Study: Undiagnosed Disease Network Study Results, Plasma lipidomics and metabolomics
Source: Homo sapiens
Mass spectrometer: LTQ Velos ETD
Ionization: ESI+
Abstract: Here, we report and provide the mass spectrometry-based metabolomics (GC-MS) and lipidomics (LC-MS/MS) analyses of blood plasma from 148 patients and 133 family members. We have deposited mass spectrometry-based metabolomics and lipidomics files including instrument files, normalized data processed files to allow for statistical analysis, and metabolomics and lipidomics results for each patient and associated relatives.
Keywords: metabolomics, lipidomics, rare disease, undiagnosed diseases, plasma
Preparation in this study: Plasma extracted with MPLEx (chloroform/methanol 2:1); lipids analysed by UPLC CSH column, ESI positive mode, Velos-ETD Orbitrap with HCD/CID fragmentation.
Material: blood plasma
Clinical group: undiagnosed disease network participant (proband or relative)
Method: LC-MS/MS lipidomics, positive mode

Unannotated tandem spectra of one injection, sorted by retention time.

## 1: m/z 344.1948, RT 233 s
85.0422  4 / 139.1093  2 / 181.1013  2 / 198.0684  3 / 267.2642  2 / 270.3215  2 / 281.2323  5 / 283.2414  2 / 284.3025  14 / 285.3051  17 /
286.1520  10 / 298.2089  3 / 299.1945  6 / 300.1709  3 / 302.2176  3 / 308.2076  2 / 309.2074  9 / 326.1737  20 / 327.1834  100

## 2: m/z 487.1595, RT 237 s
283.1672  6 / 297.2083  8 / 357.2327  6 / 371.3260  9 / 395.3730  7 / 399.2245  15 / 405.2994  8 / 406.3672  6 / 407.3716  12 / 410.3310  8 /
413.2604  9 / 424.4071  7 / 425.2456  8 / 426.2849  11 / 427.1394  27 / 429.2735  13 / 431.3092  20 / 440.0137  17 / 441.2415  17 / 442.2810  8 /
443.3653  11 / 451.3534  11 / 452.3310  7 / 455.2827  9 / 468.7496  31 / 469.3674  100 / 470.3163  46 / 478.7887  6

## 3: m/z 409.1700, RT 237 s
117.0096  2 / 147.0204  1 / 175.0149  1 / 231.0775  1 / 275.0670  1 / 313.1191  4 / 321.0277  1 / 331.1295  25 / 347.0796  1 / 377.0904  23 /
391.1057  1 / 409.1738  100

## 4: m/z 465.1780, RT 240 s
331.1726  4 / 377.1380  3 / 387.2060  67 / 409.1215  33 / 433.1812  100

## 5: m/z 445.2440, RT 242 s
109.0641  4 / 123.0577  7 / 170.1609  5 / 183.1077  6 / 191.2303  8 / 207.1639  4 / 255.1832  5 / 283.2380  4 / 313.1245  7 / 315.1033  6 /
325.2092  8 / 327.3181  4 / 344.7249  9 / 371.2247  10 / 372.3087  6 / 381.2378  9 / 382.2887  14 / 385.2127  8 / 387.2130  10 / 391.2813  5 /
399.4287  16 / 403.3687  6 / 409.2127  26 / 426.3943  7 / 427.3322  100 / 428.3021  66 / 429.2269  24 / 436.8022  7

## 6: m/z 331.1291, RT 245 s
83.0310  8 / 101.0127  3 / 174.9751  73 / 180.9877  6 / 227.0359  8 / 231.0584  38 / 275.0805  100 / 301.1538  2 / 313.1619  9 / 314.1588  2

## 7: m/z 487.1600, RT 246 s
195.0090  10 / 281.1908  12 / 297.0862  16 / 341.1531  10 / 357.0663  19 / 371.1994  8 / 375.0370  10 / 399.1611  10 / 411.3373  8 / 412.2469  8 /
413.2404  8 / 423.3127  7 / 424.3770  10 / 425.2055  12 / 426.0769  24 / 427.0946  26 / 428.0738  7 / 429.2661  14 / 431.1424  24 / 441.1912  21 /
442.2209  13 / 443.3291  16 / 451.1476  25 / 452.3414  8 / 468.1945  25 / 469.3268  100 / 470.2394  36 / 477.5511  10

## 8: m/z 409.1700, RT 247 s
117.0098  1 / 313.1193  2 / 321.0284  1 / 331.1298  16 / 377.0906  16 / 391.1059  1 / 409.1739  100

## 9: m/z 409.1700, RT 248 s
331.1068  67 / 377.0688  100 / 391.1613  4

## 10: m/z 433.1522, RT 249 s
320.9933  19 / 347.0456  4 / 377.0612  100 / 387.1708  27 / 388.1497  34 / 397.2711  2 / 415.2477  4

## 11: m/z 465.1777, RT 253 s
331.1240  4 / 377.0655  3 / 387.1648  64 / 409.1054  49 / 433.1361  100

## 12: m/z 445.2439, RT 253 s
108.9440  14 / 179.1027  12 / 195.0703  28 / 231.2194  13 / 241.2731  24 / 274.1819  17 / 281.1833  12 / 283.1285  19 / 289.2161  19 / 291.1651  13 /
296.1068  8 / 311.2071  12 / 314.8615  18 / 316.1159  12 / 319.3902  33 / 347.2467  15 / 352.2021  14 / 371.2634  8 / 382.2631  9 / 383.1783  10 /
385.0911  53 / 385.8432  14 / 387.2418  40 / 409.2965  22 / 415.2775  9 / 427.4162  100 / 428.3046  41 / 429.1574  71

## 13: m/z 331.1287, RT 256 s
83.0585  9 / 101.0768  4 / 174.9983  72 / 181.0249  8 / 227.1547  9 / 231.0701  40 / 275.1051  100 / 275.9745  3 / 313.2271  5

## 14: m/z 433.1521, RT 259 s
146.9956  2 / 321.0802  19 / 347.1424  4 / 377.1233  100 / 377.7812  4 / 387.2533  15 / 388.2400  15

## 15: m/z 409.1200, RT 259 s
331.1815  61 / 377.1342  100 / 391.3688  4

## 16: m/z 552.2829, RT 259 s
95.0850  4 / 99.0428  5 / 117.0092  5 / 130.1550  4 / 133.0059  3 / 133.0854  13 / 137.0771  5 / 155.8286  4 / 158.8325  4 / 197.0929  4 /
331.1292  50 / 369.1797  7 / 377.0935  15 / 381.2509  6 / 387.1916  78 / 400.3120  5 / 409.1166  18 / 433.1523  100 / 451.1652  6 / 465.1790  72

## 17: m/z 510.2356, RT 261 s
331.1298  40 / 369.1818  9 / 377.0906  20 / 387.1924  72 / 409.1169  20 / 433.1531  100 / 447.1688  3 / 465.1790  80

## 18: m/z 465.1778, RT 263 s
331.1994  5 / 377.1343  3 / 387.2329  65 / 409.1572  21 / 433.1965  100

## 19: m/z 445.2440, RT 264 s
113.1071  6 / 164.9974  7 / 179.0163  9 / 197.1017  7 / 227.1013  6 / 231.1626  6 / 281.7581  6 / 283.2051  8 / 295.2296  8 / 307.3429  5 /
319.3020  9 / 340.0257  7 / 347.2320  10 / 353.2119  9 / 357.2193  13 / 358.0965  12 / 383.2812  6 / 385.1933  28 / 390.4047  10 / 399.4383  7 /
403.2404  15 / 409.3750  21 / 413.2623  12 / 426.2810  6 / 427.3152  100 / 428.3196  18 / 429.2543  8 / 436.7414  13

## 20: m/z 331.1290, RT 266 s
83.0606  10 / 101.1140  4 / 174.9931  68 / 180.9882  7 / 227.1746  8 / 231.0825  38 / 275.1053  100 / 301.1471  2 / 313.1989  4

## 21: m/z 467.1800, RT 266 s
119.0306  3 / 151.8946  3 / 238.9494  3 / 287.9328  3 / 315.1289  4 / 316.6820  3 / 331.1287  20 / 332.1323  24 / 333.1350  74 / 371.1884  15 /
378.0946  8 / 379.0942  33 / 379.1504  3 / 379.1830  3 / 387.1938  6 / 389.1972  61 / 399.8604  3 / 411.1238  11 / 433.1532  5 / 434.1581  7 /
435.1579  100 / 449.1753  5 / 467.1834  81

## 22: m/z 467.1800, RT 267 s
332.1937  4 / 333.1972  2 / 378.1564  3 / 379.2366  2 / 387.3194  12 / 388.2789  67 / 389.2699  47 / 409.2360  9 / 410.1994  21 / 411.1792  15 /
433.2664  10 / 434.2485  100 / 435.2144  80

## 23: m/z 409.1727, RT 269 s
159.0381  3 / 165.0535  3 / 177.0365  3 / 193.1913  2 / 223.1149  2 / 237.1425  5 / 265.2185  3 / 279.2636  3 / 309.2485  4 / 321.2109  5 /
327.2250  3 / 331.1605  70 / 335.2042  2 / 347.3858  4 / 349.2574  5 / 351.1737  5 / 353.1708  4 / 363.3669  9 / 365.2466  3 / 367.2535  4 /
373.3425  6 / 377.1180  100 / 390.2844  6 / 391.3653  57 / 392.4439  5

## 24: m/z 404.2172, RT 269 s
95.0853  34 / 97.0644  76 / 99.0434  49 / 113.0594  64 / 113.1271  31 / 115.0750  100 / 123.0803  65 / 125.0598  32 / 133.1014  39 / 157.0871  38 /
169.0853  61 / 192.0718  35 / 306.3384  30 / 312.0580  27 / 321.7204  33 / 349.0588  67

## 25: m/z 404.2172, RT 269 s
98.9956  6 / 109.0277  4 / 121.1614  4 / 123.0236  5 / 125.0427  6 / 139.1099  5 / 169.1159  6 / 203.1761  3 / 271.0412  3 / 274.2870  5 /
311.7178  15 / 316.2179  3 / 327.2173  5 / 330.2571  6 / 341.2538  10 / 343.2267  5 / 344.2330  5 / 345.2633  3 / 346.1412  7 / 353.1440  4 /
358.4123  4 / 359.2079  9 / 361.3858  3 / 368.2816  7 / 369.2275  15 / 385.2545  7 / 386.3301  24 / 387.2015  100

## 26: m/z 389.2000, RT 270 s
175.0151  3 / 277.0717  3 / 331.1299  3 / 332.1325  30 / 333.1347  100 / 389.1975  32

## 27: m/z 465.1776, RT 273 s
331.1540  4 / 369.2372  3 / 377.1104  4 / 387.2027  70 / 409.1001  24 / 415.1698  2 / 433.1619  100 / 447.3195  6

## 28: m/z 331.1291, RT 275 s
83.1079  9 / 101.0282  5 / 175.0422  67 / 181.0689  6 / 227.1058  8 / 231.0894  36 / 275.1425  100

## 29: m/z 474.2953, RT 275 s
122.9785  3 / 169.0706  2 / 255.1903  2 / 283.2401  2 / 386.3679  5 / 387.1625  100 / 397.2260  3 / 399.1170  4 / 407.2392  2 / 411.2055  7 /
413.2957  2 / 423.2242  2 / 429.3344  5 / 437.3812  2 / 438.3397  3 / 439.2694  12 / 455.2791  7 / 456.2595  7 / 457.2426  25

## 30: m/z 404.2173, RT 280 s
97.1227  4 / 112.9626  3 / 115.1319  3 / 137.1066  3 / 183.1517  5 / 201.0949  3 / 227.0421  3 / 243.1138  3 / 292.1348  6 / 301.1389  4 /
311.6765  26 / 312.2884  6 / 323.2021  4 / 325.2793  3 / 327.2961  4 / 330.1615  9 / 341.1448  10 / 344.1996  6 / 348.2051  4 / 351.2555  3 /
359.3260  6 / 360.4159  4 / 368.0639  6 / 369.1896  22 / 374.8662  3 / 385.3015  15 / 386.2962  31 / 387.1659  100

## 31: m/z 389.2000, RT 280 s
175.0149  6 / 176.0185  4 / 177.0193  4 / 232.0807  3 / 233.0821  4 / 276.0707  4 / 277.0719  6 / 331.1314  2 / 332.1328  28 / 333.1350  100 /
389.1971  14

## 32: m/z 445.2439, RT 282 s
123.1264  11 / 175.1384  6 / 185.1073  8 / 187.1308  8 / 217.1156  7 / 228.0925  8 / 249.1096  13 / 253.1095  8 / 271.2387  6 / 281.1231  7 /
313.3381  18 / 328.1355  7 / 338.9460  8 / 357.3313  20 / 359.6683  8 / 362.9528  6 / 369.2778  8 / 385.2280  14 / 389.1959  7 / 391.3170  9 /
398.1779  7 / 399.3275  13 / 403.3601  12 / 409.3284  40 / 410.2940  14 / 427.3599  100 / 428.2038  51 / 430.2592  7

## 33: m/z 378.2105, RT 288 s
98.9804  45 / 101.0333  13 / 107.0292  7 / 111.0534  24 / 113.0838  16 / 115.0648  21 / 121.0384  17 / 122.9836  20 / 137.0760  14 / 141.1253  11 /
155.0065  10 / 157.1441  19 / 248.0934  29 / 265.3139  6 / 293.1398  10 / 315.2372  9 / 318.1886  20 / 319.1320  13 / 321.3146  9 / 322.2451  7 /
332.3709  10 / 336.3534  8 / 337.2057  8 / 342.1033  8 / 343.2043  17 / 359.3802  7 / 360.2302  100 / 361.1640  49

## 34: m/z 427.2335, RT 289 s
123.0132  9 / 129.0040  7 / 185.1502  11 / 203.1071  7 / 223.0030  11 / 239.1458  13 / 255.1989  6 / 269.1823  41 / 287.2266  14 / 295.2613  9 /
297.1576  22 / 309.2293  10 / 313.2029  8 / 315.2431  27 / 334.0255  39 / 334.7736  17 / 339.3067  20 / 353.2750  12 / 365.1891  11 / 367.2048  30 /
369.3434  15 / 381.2536  15 / 385.2775  11 / 391.3116  14 / 408.6513  12 / 409.2984  100 / 410.3447  30 / 418.7116  9

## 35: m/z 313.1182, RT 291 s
82.9921  52 / 123.0321  6 / 137.1654  4 / 169.0004  11 / 171.1464  5 / 174.9617  26 / 181.0826  9 / 183.1192  5 / 197.1349  3 / 207.1466  6 /
209.0337  3 / 211.1239  3 / 225.1444  12 / 227.0635  9 / 235.2090  4 / 237.1874  3 / 239.1410  5 / 253.1206  17 / 257.0334  100 / 263.3062  3 /
267.3086  19 / 271.1845  9 / 277.1399  13 / 281.2623  5 / 283.0513  4 / 285.2094  4 / 294.1504  5 / 295.1401  60

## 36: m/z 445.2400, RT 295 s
93.0730  22 / 95.1158  24 / 154.2034  25 / 181.0832  30 / 183.0605  31 / 195.0993  30 / 202.1752  23 / 204.0892  25 / 217.1620  25 / 239.1280  27 /
242.8211  22 / 247.0030  26 / 287.1386  25 / 313.1638  57 / 338.6829  24 / 367.7902  21 / 409.3073  46 / 420.2014  25 / 427.3205  100

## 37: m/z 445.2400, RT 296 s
237.2048  6 / 255.1048  8 / 271.2292  7 / 313.3170  4 / 314.3355  6 / 315.2674  6 / 327.1290  6 / 329.2526  4 / 333.2764  4 / 341.1922  5 /
347.3208  6 / 357.3191  12 / 363.2792  5 / 371.2979  5 / 385.2923  22 / 387.1154  13 / 389.2360  10 / 399.4898  13 / 400.3494  6 / 401.3206  7 /
409.3645  30 / 410.3899  6 / 417.3107  4 / 426.6890  7 / 427.3406  100 / 428.3145  44 / 429.1593  27 / 436.9933  6

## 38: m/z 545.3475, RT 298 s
323.1932  12 / 357.2330  10 / 385.1998  13 / 393.1744  18 / 394.1703  13 / 415.2665  11 / 445.0033  21 / 450.1948  27 / 453.2133  9 / 457.3154  14 /
469.0584  12 / 472.7818  13 / 478.3123  100 / 479.0687  12 / 482.2570  24 / 485.2509  44 / 487.3217  20 / 488.1361  52 / 489.1546  49 / 495.1440  20 /
501.1704  11 / 509.2913  11 / 510.2767  13 / 513.3603  14 / 526.6180  20 / 527.3898  72 / 528.3190  21 / 545.3423  38

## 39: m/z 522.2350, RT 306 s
265.2716  9 / 279.3089  4 / 347.2738  23 / 348.4193  9 / 392.1822  9 / 413.4620  5 / 422.1197  88 / 422.8721  16 / 424.2298  5 / 437.0961  4 /
448.4696  5 / 449.1893  50 / 460.3731  4 / 461.4401  6 / 462.2007  13 / 463.3000  7 / 464.3546  10 / 466.1809  5 / 472.9941  6 / 476.4330  12 /
480.9316  6 / 486.3987  8 / 487.3204  11 / 490.3869  7 / 503.4612  100 / 504.3848  54 / 505.2150  33 / 513.7348  19

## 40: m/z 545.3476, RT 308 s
297.2075  5 / 345.1698  5 / 355.3165  5 / 362.1213  5 / 405.2904  8 / 415.2662  8 / 441.2442  5 / 445.3312  15 / 457.3264  9 / 463.2306  6 /
471.3137  7 / 472.8831  12 / 478.4436  100 / 479.0864  21 / 482.3463  10 / 485.2646  17 / 487.4357  8 / 488.1435  6 / 489.2746  11 / 499.1306  15 /
509.3296  6 / 510.4657  5 / 513.3983  7 / 525.4180  6 / 527.3702  46 / 528.4744  10 / 536.3556  58 / 537.0639  11

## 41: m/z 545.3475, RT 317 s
209.1365  4 / 280.1599  7 / 325.2217  7 / 341.2453  7 / 357.2356  7 / 368.1755  5 / 369.1035  5 / 397.1922  5 / 401.6715  5 / 413.4735  15 /
445.4208  12 / 455.1694  5 / 458.0998  5 / 473.0931  28 / 478.3846  100 / 479.1224  14 / 485.2974  14 / 486.1920  5 / 489.0598  8 / 502.9865  11 /
507.2867  5 / 510.3056  15 / 515.3563  5 / 518.1379  9 / 527.1682  36 / 527.9936  12 / 528.7798  5 / 536.4384  22

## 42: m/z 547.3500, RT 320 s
211.1546  5 / 255.1556  5 / 269.1538  7 / 297.0899  5 / 355.3658  4 / 357.2629  5 / 362.3565  7 / 415.1866  6 / 417.2500  8 / 427.1569  5 /
447.0111  6 / 453.3688  5 / 459.3797  10 / 473.2568  5 / 485.3137  6 / 487.2766  57 / 488.4642  16 / 489.3699  11 / 502.6132  4 / 503.4340  8 /
511.4008  9 / 512.4689  9 / 515.4761  7 / 528.7868  44 / 529.4172  100 / 530.4015  79 / 538.4366  13 / 539.0587  10

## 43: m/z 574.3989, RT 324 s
137.0112  12 / 277.3041  11 / 311.3139  10 / 385.1708  13 / 428.4690  10 / 455.1878  21 / 471.1205  17 / 473.7045  13 / 475.1340  12 / 481.2400  44 /
487.3672  25 / 493.3460  12 / 497.2737  20 / 498.3522  13 / 500.3160  12 / 501.9066  13 / 507.7177  14 / 511.3485  16 / 514.2596  22 / 516.2105  16 /
521.1741  11 / 539.3105  42 / 542.3342  13 / 555.4901  34 / 556.3484  100 / 557.3359  93 / 565.1399  48 / 565.7870  11

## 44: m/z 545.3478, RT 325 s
183.0876  13 / 214.1974  11 / 261.0008  11 / 279.1077  9 / 283.1784  11 / 313.0176  11 / 371.3428  9 / 393.2748  19 / 415.3413  13 / 419.2205  10 /
423.2844  13 / 425.2092  13 / 427.2713  17 / 433.1896  14 / 444.8421  71 / 446.2659  10 / 469.3415  40 / 471.2855  13 / 478.7430  29 / 485.4294  27 /
487.4296  26 / 495.2091  9 / 501.3703  20 / 525.7621  14 / 527.2892  100 / 528.2932  34 / 536.4452  32 / 539.4178  14

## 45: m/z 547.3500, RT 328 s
211.0974  6 / 251.9176  4 / 269.1353  5 / 319.1810  4 / 323.1616  4 / 357.1772  5 / 371.2788  3 / 415.0926  7 / 417.1925  10 / 432.2817  6 /
455.2027  4 / 459.3661  9 / 470.3253  4 / 471.3018  5 / 486.1767  4 / 487.2466  67 / 488.3578  20 / 489.3520  5 / 501.3438  5 / 503.2905  6 /
511.5172  10 / 512.3593  5 / 515.3725  4 / 528.4338  24 / 529.3173  100 / 530.4312  61 / 538.1836  12 / 538.9395  4

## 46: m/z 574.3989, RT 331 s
152.9756  10 / 229.9251  8 / 317.8228  9 / 381.3172  11 / 416.1705  17 / 444.3209  9 / 455.2577  19 / 479.3011  11 / 480.6637  16 / 481.5129  14 /
487.3492  33 / 497.3663  9 / 511.1507  15 / 512.2450  9 / 513.1900  8 / 514.3147  24 / 515.2960  10 / 516.3161  12 / 520.4708  44 / 524.7970  80 /
538.3020  12 / 539.3704  28 / 541.3875  8 / 542.4208  10 / 555.4694  27 / 556.4086  100 / 557.3146  69 / 565.6617  29

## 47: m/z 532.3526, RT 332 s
319.1081  4 / 375.1711  100 / 431.2333  89 / 487.2959  35 / 532.3538  6

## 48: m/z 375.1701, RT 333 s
263.0465  47 / 319.1088  100 / 375.1716  64

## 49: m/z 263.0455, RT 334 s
105.0030  4 / 107.0056  3 / 123.0526  6 / 132.1012  13 / 135.0012  5 / 137.1102  4 / 138.9761  3 / 147.0840  3 / 149.0864  11 / 151.1226  4 /
163.0572  3 / 164.0657  2 / 165.0958  4 / 167.1513  5 / 179.1531  3 / 183.1276  3 / 189.0573  10 / 203.0761  12 / 205.1212  5 / 207.1843  2 /
217.0832  11 / 219.1265  8 / 221.1951  5 / 227.1108  5 / 231.1939  6 / 235.2081  9 / 245.1217  100 / 246.1394  3

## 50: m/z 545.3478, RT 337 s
123.0716  55 / 177.1873  9 / 181.1106  24 / 225.2603  39 / 238.2418  7 / 282.3169  7 / 297.0960  23 / 341.1942  5 / 357.2831  16 / 359.3105  21 /
373.4236  13 / 379.3379  7 / 417.2657  11 / 441.3082  33 / 445.0069  65 / 457.3390  14 / 458.1725  8 / 485.3838  38 / 487.3117  18 / 488.2551  6 /
496.4157  7 / 499.2547  7 / 509.3925  9 / 513.7421  14 / 518.4609  13 / 527.3833  100 / 528.4610  53

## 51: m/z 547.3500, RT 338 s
175.1594  4 / 245.2017  3 / 341.2217  3 / 355.2340  3 / 403.4179  7 / 415.2950  3 / 417.3086  5 / 431.2849  13 / 432.3820  7 / 449.3553  3 /
453.3528  3 / 459.2711  5 / 473.4994  5 / 475.2078  4 / 487.2502  49 / 488.3789  34 / 489.3637  8 / 493.3836  5 / 500.9490  3 / 503.2230  12 /
511.3714  4 / 515.2333  13 / 528.5612  28 / 529.4734  100 / 530.4836  59 / 536.1599  7 / 538.2307  30 / 538.9407  5
